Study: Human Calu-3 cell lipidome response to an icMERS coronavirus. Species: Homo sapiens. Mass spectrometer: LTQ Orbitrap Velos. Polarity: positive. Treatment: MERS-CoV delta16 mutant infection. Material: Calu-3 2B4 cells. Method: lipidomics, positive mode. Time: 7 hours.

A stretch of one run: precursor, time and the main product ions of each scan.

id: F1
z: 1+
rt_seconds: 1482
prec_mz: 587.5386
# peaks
569.5951;100
570.5102;38
306.3096;36
529.4140;25
370.2917;23
551.3810;21
555.4849;19
527.4758;18
499.3803;15
446.2098;15
489.3665;14
552.3060;12
571.5294;11
559.5549;10

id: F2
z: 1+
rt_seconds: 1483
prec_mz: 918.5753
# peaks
581.2429;100
525.1801;54
393.0867;28
337.0240;19
469.1172;8
637.3054;7

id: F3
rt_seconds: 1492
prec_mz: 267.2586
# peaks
248.2740;100
249.2725;22
95.0464;8
97.0686;7
164.1200;7
150.0957;7
152.0845;6
109.0756;6
96.0583;5
111.0198;5
136.0705;5
81.0369;5
138.0750;5
98.0677;5

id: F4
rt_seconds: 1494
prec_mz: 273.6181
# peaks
196.1115;100
203.1459;53
230.9841;41
265.9538;34

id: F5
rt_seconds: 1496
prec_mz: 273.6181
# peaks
255.2453;100
257.1595;64
256.1849;56
217.1592;47
239.1512;28
213.1283;26
215.1645;21
187.1652;21
237.1501;20
175.1335;18
133.0576;18
203.2232;18
231.2038;17
139.1770;16

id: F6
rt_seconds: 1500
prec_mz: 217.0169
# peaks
157.0419;100
199.0743;70
155.0276;65
173.0847;63
175.0796;18
189.1835;17
185.0143;14
181.0571;13
175.9927;11
147.0364;9
111.0275;7
158.1549;7
133.0344;7
145.0849;6

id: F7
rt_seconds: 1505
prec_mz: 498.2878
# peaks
216.9414;100
480.4360;20
304.3337;8
481.4173;6
438.3286;6

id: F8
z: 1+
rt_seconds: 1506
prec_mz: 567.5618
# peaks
284.2712;100
285.2621;76
283.2524;73
286.2799;22
282.2730;19
549.4523;12
507.4649;7
267.2527;5
550.4691;5

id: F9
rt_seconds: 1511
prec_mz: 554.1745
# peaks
537.5014;100
536.4624;25
535.6351;5
369.4237;5

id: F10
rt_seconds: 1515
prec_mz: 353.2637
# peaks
335.2913;100
151.0414;66
317.3416;39
109.0142;24
165.0403;20
123.0455;20
233.1356;16
309.3665;15
293.2369;15
193.1609;15
191.1315;13
137.0670;12
97.0362;12
265.2095;12

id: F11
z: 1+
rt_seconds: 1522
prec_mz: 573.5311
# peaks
555.3869;100
304.3048;92
556.4327;59
513.3804;39
292.2844;36
489.1978;23
515.4114;22
459.4518;19
530.5485;17
488.4095;15
485.3890;14
514.2969;12
491.9923;12
538.4738;11

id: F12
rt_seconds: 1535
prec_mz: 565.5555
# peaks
283.2321;100
284.2316;53
282.2406;51

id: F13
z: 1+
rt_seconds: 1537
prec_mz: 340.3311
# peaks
322.3261;100
312.3709;23
323.3304;13
280.2350;8
298.2633;7
200.0649;6
269.2222;6
309.2863;6
242.2024;4
284.3226;4

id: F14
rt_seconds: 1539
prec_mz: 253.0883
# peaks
235.0799;100
211.0506;54
194.9878;51
193.0423;31
59.0385;30
236.1519;19
196.1256;18
217.1485;9
207.1523;9
151.0494;8
179.2116;7
169.0014;7
123.0815;6
197.1555;5

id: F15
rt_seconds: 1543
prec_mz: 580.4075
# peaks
525.2138;100
496.3796;83
562.4461;49
524.3918;20
301.1846;13
563.4484;11
497.3914;10
395.4307;5
302.2543;5

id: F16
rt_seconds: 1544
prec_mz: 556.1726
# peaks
538.4960;100
539.4978;68
513.4094;61
537.5694;35
496.3848;23
521.5370;19
471.2913;18
498.4044;18
512.2734;17
546.8741;11
197.1422;11
325.3567;10
520.8015;10
424.3668;10

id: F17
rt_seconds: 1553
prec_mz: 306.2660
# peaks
306.2684;100
227.1287;8
222.1123;7
176.1159;7
292.8444;6
131.0748;6
101.0444;6
265.8657;6
196.0359;6
123.8901;5

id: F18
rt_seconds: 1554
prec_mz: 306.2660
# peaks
176.0898;100
175.0316;86
288.2350;77
289.2465;42
178.0797;26
165.0780;22
135.0318;20
151.0059;18
83.0252;17
177.1595;14
271.3231;13
149.1654;13
152.0188;12
150.1806;11

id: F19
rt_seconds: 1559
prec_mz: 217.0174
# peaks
199.1244;100
157.1022;90
173.0524;54
155.1162;46
175.0837;29
157.9990;25
175.9999;23
120.9415;14
115.1257;12
198.2371;9
133.1259;8
111.0503;8
161.1440;7
136.9377;7

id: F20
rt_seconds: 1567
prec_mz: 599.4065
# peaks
220.0796;100
219.0930;78
221.0949;38
582.3967;24
581.7493;15
526.2423;7
580.8011;4

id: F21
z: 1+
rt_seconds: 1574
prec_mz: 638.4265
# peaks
583.2490;100
184.0736;73
527.1857;27
582.2460;20
185.0773;12
526.1803;12
395.0919;6
394.0876;6
471.1529;4

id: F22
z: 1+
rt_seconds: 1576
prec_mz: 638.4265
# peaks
583.3361;100
621.5020;18
582.3948;17
184.0891;15
581.5512;13
579.6023;7
622.3962;6
494.3975;5

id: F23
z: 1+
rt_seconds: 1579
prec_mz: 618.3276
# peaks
600.4796;100
533.3488;92
601.3294;58
506.4825;56
558.3729;49
560.2973;38
599.5722;37
469.4930;28
559.4150;27
336.2908;23
583.6356;22
362.1446;22
455.3006;20
473.3335;20

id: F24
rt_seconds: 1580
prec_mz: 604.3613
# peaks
604.3616;100
184.0733;54
166.0225;9
385.1920;7
386.1954;4
220.1785;4
384.1934;3

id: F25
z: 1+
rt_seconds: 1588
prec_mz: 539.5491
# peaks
270.2791;100
184.0733;49
104.1068;19
420.8564;11
479.8626;8
185.0768;8
234.9205;7
128.9541;6
170.9589;6
125.9944;5
278.8323;5
146.1826;5
406.2355;4
156.0498;4

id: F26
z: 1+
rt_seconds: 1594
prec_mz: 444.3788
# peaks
311.2946;100
176.9927;77
175.0020;18
325.3108;10
365.3055;10
128.9537;9
100.9768;6
280.2002;6

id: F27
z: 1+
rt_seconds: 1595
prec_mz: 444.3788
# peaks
176.9227;100
311.2895;73
427.3264;69
426.3727;56
384.2859;30
365.3816;22
386.3792;20
429.1802;14
325.3991;12
347.3292;11
312.2816;8
389.2815;7
409.3209;7
367.3407;7

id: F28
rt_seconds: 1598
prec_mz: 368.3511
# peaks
340.3662;100
350.3179;27
326.3827;7
351.3004;5

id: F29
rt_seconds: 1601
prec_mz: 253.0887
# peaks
235.1801;100
195.0594;72
211.0721;61
193.0275;34
196.1348;23
217.2299;14
236.2432;14
207.1128;12
123.0883;9
150.9679;8
196.9266;8
139.1618;8
175.1748;8
95.1144;8

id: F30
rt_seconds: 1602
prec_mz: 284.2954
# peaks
267.2329;100
249.2368;55
266.2413;42
248.2220;15
247.2059;4
199.2441;4
